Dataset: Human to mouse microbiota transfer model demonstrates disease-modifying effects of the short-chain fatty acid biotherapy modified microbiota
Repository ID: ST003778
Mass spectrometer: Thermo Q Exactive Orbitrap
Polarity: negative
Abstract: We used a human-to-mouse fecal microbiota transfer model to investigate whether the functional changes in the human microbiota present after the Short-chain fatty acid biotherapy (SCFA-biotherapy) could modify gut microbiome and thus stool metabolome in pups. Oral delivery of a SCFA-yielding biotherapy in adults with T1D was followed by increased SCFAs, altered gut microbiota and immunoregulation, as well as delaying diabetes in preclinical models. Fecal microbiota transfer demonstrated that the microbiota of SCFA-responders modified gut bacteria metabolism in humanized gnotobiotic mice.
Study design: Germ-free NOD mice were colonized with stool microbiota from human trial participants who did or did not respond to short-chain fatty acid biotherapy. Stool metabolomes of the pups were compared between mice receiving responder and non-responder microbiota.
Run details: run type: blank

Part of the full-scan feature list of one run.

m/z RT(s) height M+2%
292.9226 1741 5.1e4 -
111.0086 1742 3.0e4 -
247.9376 1743 6.7e4 -
252.9298 1746 6.7e4 -
273.0758 1746 3.9e4 -
267.8996 1747 2.9e4 -
134.0721 1748 3.0e4 -
167.0348 1753 3.0e4 -
186.9582 1754 5.9e4 -
374.8682 1755 3.2e4 -
167.9523 1757 5.1e4 -
119.9467 1757 4.5e4 -
98.9489 1758 8.4e4 -
92.0252 1758 8.3e4 -
133.0515 1758 7.6e4 -
148.0514 1758 6.7e4 -
186.0778 1758 6.6e4 -
118.0409 1758 6.4e4 -
138.0670 1758 6.3e4 -
95.0249 1758 4.8e4 -
147.0670 1758 4.7e4 -
175.0620 1758 4.6e4 -
251.0315 1758 4.3e4 -
149.0465 1758 4.3e4 -
134.0721 1758 3.5e4 -
108.0201 1758 3.5e4 -
162.0671 1758 3.1e4 -
100.9459 1758 3.0e4 -
177.0777 1758 2.9e4 -
398.8864 1759 4.5e4 -
358.8937 1760 6.5e4 -
413.8553 1760 2.9e4 -
357.8989 1761 2.8e4 -
298.1893 1762 3.4e4 -
148.9699 1762 3.0e4 -
464.8581 1763 3.0e4 -
295.1815 1763 2.9e4 -
162.9398 1768 3.1e4 -
356.0001 1768 3.0e4 -
139.0510 1769 2.9e4 -
210.0780 1785 3.2e4 -
305.2483 1791 3.0e4 -
91.0299 1797 1.2e5 -
163.0620 1797 1.1e5 -
120.0565 1797 1.1e5 -
150.0670 1797 9.3e4 -
124.0513 1797 9.1e4 -
148.0513 1797 8.1e4 -
122.0359 1797 7.9e4 -
121.0516 1797 7.9e4 -
133.0515 1797 7.8e4 -
110.0357 1797 7.8e4 -
134.0358 1797 6.6e4 -
173.0822 1797 5.3e4 -
177.0779 1797 5.0e4 -
175.0619 1797 3.9e4 -
200.0930 1797 3.7e4 -
216.0884 1797 3.3e4 -
198.0775 1797 3.2e4 -
228.9114 1799 3.9e4 -
129.0303 1805 2.9e4 -
327.2327 1808 2.9e4 -
85.0292 1810 2.9e4 -
130.0408 1825 5.5e4 -
186.0778 1825 4.8e4 -
198.0775 1825 2.9e4 -
145.0514 1826 1.1e5 -
136.0514 1826 8.2e4 -
111.0561 1826 7.3e4 -
133.0515 1826 5.4e4 -
148.0514 1826 5.3e4 -
105.0455 1826 4.4e4 -
295.9066 1848 3.0e4 -
225.7956 1862 3.3e4 -
258.9087 1869 2.9e4 -
120.0564 1872 9.6e4 -
130.0407 1882 1.1e5 -
148.0514 1882 7.6e4 -
134.0357 1882 6.1e4 -
121.0515 1882 5.9e4 -
150.0669 1882 5.6e4 -
177.0777 1882 3.8e4 -
156.9516 1894 3.4e4 -
266.9134 1895 3.1e4 -
402.8707 1895 2.9e4 -
185.1544 1904 2.9e4 -
